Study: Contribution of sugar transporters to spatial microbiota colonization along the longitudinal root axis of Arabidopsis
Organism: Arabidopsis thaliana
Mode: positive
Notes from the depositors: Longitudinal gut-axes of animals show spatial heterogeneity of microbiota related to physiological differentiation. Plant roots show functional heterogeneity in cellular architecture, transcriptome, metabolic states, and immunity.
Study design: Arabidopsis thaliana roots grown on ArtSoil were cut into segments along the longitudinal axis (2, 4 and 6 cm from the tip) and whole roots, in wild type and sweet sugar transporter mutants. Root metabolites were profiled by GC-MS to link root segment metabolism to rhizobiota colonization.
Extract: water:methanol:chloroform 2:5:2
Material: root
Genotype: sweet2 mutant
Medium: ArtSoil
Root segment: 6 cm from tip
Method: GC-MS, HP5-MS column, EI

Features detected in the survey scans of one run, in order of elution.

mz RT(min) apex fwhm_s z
174.0 5.12 2.1e3 1 -
170.0 5.13 1.9e3 1 -
227.0 5.13 1.8e3 1 -
233.0 5.13 1.7e3 1 -
163.0 5.16 7.9e3 1 1
144.0 5.16 1.9e3 3 -
191.1 5.17 1.2e4 1 -
89.0 5.17 6.1e3 3 -
119.0 5.17 4.5e3 3 -
160.0 5.17 2.4e3 1 -
142.0 5.17 1.5e3 2 -
100.0 5.18 8.8e3 2 -
175.0 5.18 1.4e3 1 -
99.0 5.18 7.5e3 2 -
141.0 5.18 5.4e3 1 -
157.0 5.18 4.5e3 1 -
114.0 5.18 2.0e3 2 -
237.0 5.18 2.1e3 1 -
104.0 5.19 2.5e3 3 -
158.9 5.19 1.9e3 2 -
81.0 5.19 1.2e4 1 1
121.0 5.19 8.2e3 1 1
117.0 5.19 7.7e3 2 -
91.0 5.19 7.4e3 2 -
102.0 5.19 5.2e3 2 -
136.0 5.19 5.1e3 2 -
96.5 5.19 5.1e3 1 -
87.0 5.19 4.7e3 3 -
105.0 5.19 4.0e3 3 -
139.0 5.19 4.0e3 2 -
122.9 5.19 3.4e3 1 1
116.0 5.19 2.5e3 3 -
120.0 5.19 2.0e3 2 -
68.0 5.19 1.9e3 1 -
164.0 5.19 1.6e3 1 -
115.0 5.19 7.4e3 2 -
98.1 5.19 7.0e3 2 -
109.0 5.19 3.2e3 2 -
85.1 5.20 9.5e3 2 -
66.9 5.21 2.1e3 5 -
160.0 5.23 1.4e3 1 -
221.1 5.24 5.4e3 1 -
235.0 5.24 3.4e3 1 1
222.0 5.24 1.5e3 1 -
142.0 5.25 1.7e3 2 -
140.0 5.26 2.9e3 4 -
154.1 5.26 3.4e3 4 -
223.0 5.28 1.4e3 2 -
173.1 5.29 4.2e3 1 -
133.0 5.30 9.7e3 2 -
205.0 5.31 1.5e3 2 -
106.0 5.31 5.5e3 2 -
85.1 5.31 1.2e4 2 -
105.0 5.31 6.1e3 2 -
113.1 5.31 5.0e3 2 -
84.1 5.31 4.2e3 2 -
99.1 5.31 2.7e3 2 -
204.0 5.35 4.4e3 2 -
189.0 5.35 2.9e3 1 1
129.0 5.36 1.9e3 2 -
220.0 5.36 1.8e3 1 -
61.0 5.37 9.6e3 2 -
112.0 5.37 9.6e3 1 -
102.0 5.37 4.2e3 4 -
64.0 5.37 4.1e3 1 -
97.0 5.38 9.9e3 1 -
116.0 5.38 8.2e3 1 -
198.0 5.38 7.4e3 1 -
92.0 5.38 6.4e3 1 -
228.1 5.38 4.4e3 1 -
62.0 5.38 4.2e3 1 -
160.1 5.38 3.1e3 2 -
65.0 5.38 1.6e3 4 -
170.0 5.39 1.6e3 2 -
156.0 5.40 1.2e4 1 -
96.0 5.40 9.0e3 1 -
137.0 5.40 8.3e3 2 -
181.0 5.40 2.7e3 2 -
217.0 5.40 1.9e3 1 -
114.0 5.40 1.9e3 4 -
125.0 5.40 1.2e4 1 -
87.0 5.40 7.4e3 3 -
124.0 5.40 5.2e3 1 -
111.0 5.40 3.6e3 1 -
93.9 5.40 1.3e3 2 -
117.0 5.42 8.1e3 4 -
101.0 5.42 5.6e3 3 -
228.0 5.42 2.3e3 1 -
67.0 5.42 4.0e3 3 -
193.0 5.43 1.0e4 2 1
251.0 5.43 7.4e3 1 1
146.1 5.43 6.3e3 27 -
115.0 5.43 5.6e3 3 -
179.0 5.43 3.1e3 1 -
285.0 5.43 2.8e3 1 1
161.0 5.43 2.7e3 2 -
234.9 5.43 2.6e3 1 1
162.9 5.43 2.5e3 1 -
145.0 5.43 2.5e3 2 -
202.9 5.43 2.3e3 1 -
225.0 5.43 2.3e3 1 -
164.9 5.43 1.5e3 1 -
159.1 5.43 7.1e3 2 -
174.0 5.43 6.1e3 1 -
95.0 5.43 3.7e3 2 -
247.0 5.43 3.6e3 1 -
140.0 5.45 3.1e3 1 -
160.0 5.46 6.9e3 1 -
99.0 5.50 6.8e3 1 -
132.0 5.50 7.3e3 2 -
84.1 5.53 1.2e4 1 -
99.1 5.53 1.1e4 1 -
142.1 5.53 1.0e4 1 -
98.1 5.53 7.9e3 1 -
112.1 5.54 3.6e3 2 -
121.1 5.54 4.9e3 1 1
120.0 5.54 2.0e3 2 -
235.1 5.55 5.2e3 1 1
170.0 5.55 2.1e3 1 -
111.0 5.55 1.4e3 3 -
155.0 5.56 9.7e3 1 1
81.0 5.56 8.3e3 2 -
161.0 5.56 1.3e3 2 -
119.0 5.56 2.9e3 3 -
89.0 5.57 3.3e3 2 -
105.0 5.57 3.4e3 2 -
251.0 5.60 1.6e3 1 -
128.0 5.61 6.9e3 2 -
83.0 5.61 2.6e3 4 -
95.0 5.63 2.0e3 2 -
84.1 5.63 5.8e3 3 -
208.9 5.64 2.1e3 2 1
208.0 5.65 3.5e3 2 -
250.0 5.65 2.4e3 2 -
249.0 5.65 7.7e3 2 -
191.0 5.65 5.8e3 2 -
192.9 5.65 3.6e3 1 1
251.0 5.65 2.7e3 1 -
266.9 5.65 2.3e3 1 1
205.0 5.65 2.0e3 1 -
124.9 5.65 1.9e3 1 -
176.9 5.65 1.8e3 2 -
191.9 5.65 1.5e3 2 -
265.0 5.66 8.4e3 1 -
157.1 5.66 3.2e3 1 -
129.0 5.66 2.9e3 1 -
266.0 5.66 2.8e3 1 -
144.0 5.67 1.4e3 2 -
307.0 5.68 4.8e3 1 1
99.0 5.68 2.7e3 2 -
84.1 5.69 8.2e3 2 -
98.1 5.69 5.1e3 1 -
112.1 5.69 2.9e3 1 -
253.0 5.69 2.2e3 2 1
156.1 5.69 1.6e3 2 -
104.1 5.71 1.0e4 1 -
89.0 5.71 8.7e3 2 -
119.1 5.71 6.0e3 2 -
85.1 5.74 1.1e4 2 -
84.1 5.74 6.7e3 2 -
99.1 5.74 4.5e3 2 -
98.1 5.74 3.3e3 2 -
159.9 5.74 1.5e3 1 -
163.0 5.77 1.3e3 1 1
112.1 5.77 7.9e3 1 -
154.9 5.77 1.7e3 1 -
167.0 5.77 1.6e3 1 -
156.1 5.77 1.9e3 2 -
99.1 5.82 8.0e3 2 -
98.1 5.82 5.9e3 2 -
87.0 5.82 5.4e3 2 -
129.0 5.82 4.0e3 2 -
83.1 5.82 3.4e3 2 -
214.0 5.83 1.7e3 1 1
89.0 5.85 2.5e3 2 -
163.0 5.86 1.8e3 1 -
251.0 5.86 3.5e3 1 -
136.0 5.88 4.7e3 2 -
150.0 5.88 4.1e3 2 -
115.9 5.88 1.5e3 3 -
160.0 5.88 3.2e3 2 -
151.0 5.88 2.2e3 2 -
175.1 5.89 1.0e4 2 1
81.0 5.89 2.3e3 2 -
142.0 5.89 1.6e3 2 -
219.1 5.89 4.2e3 1 -
129.0 5.89 2.5e3 2 -
88.0 5.89 1.7e3 5 -
115.0 5.90 5.6e3 2 -
113.9 5.91 1.4e3 2 -
179.0 5.93 1.6e3 3 -
97.0 5.96 5.4e3 2 -
118.0 5.96 5.3e3 2 -
241.0 5.96 4.3e3 1 1
120.0 5.96 3.9e3 1 -
83.0 5.96 3.3e3 2 -
143.0 5.96 3.0e3 2 -
98.0 5.96 2.4e3 2 -
88.0 5.96 2.2e3 4 -
64.0 5.96 1.4e3 3 -
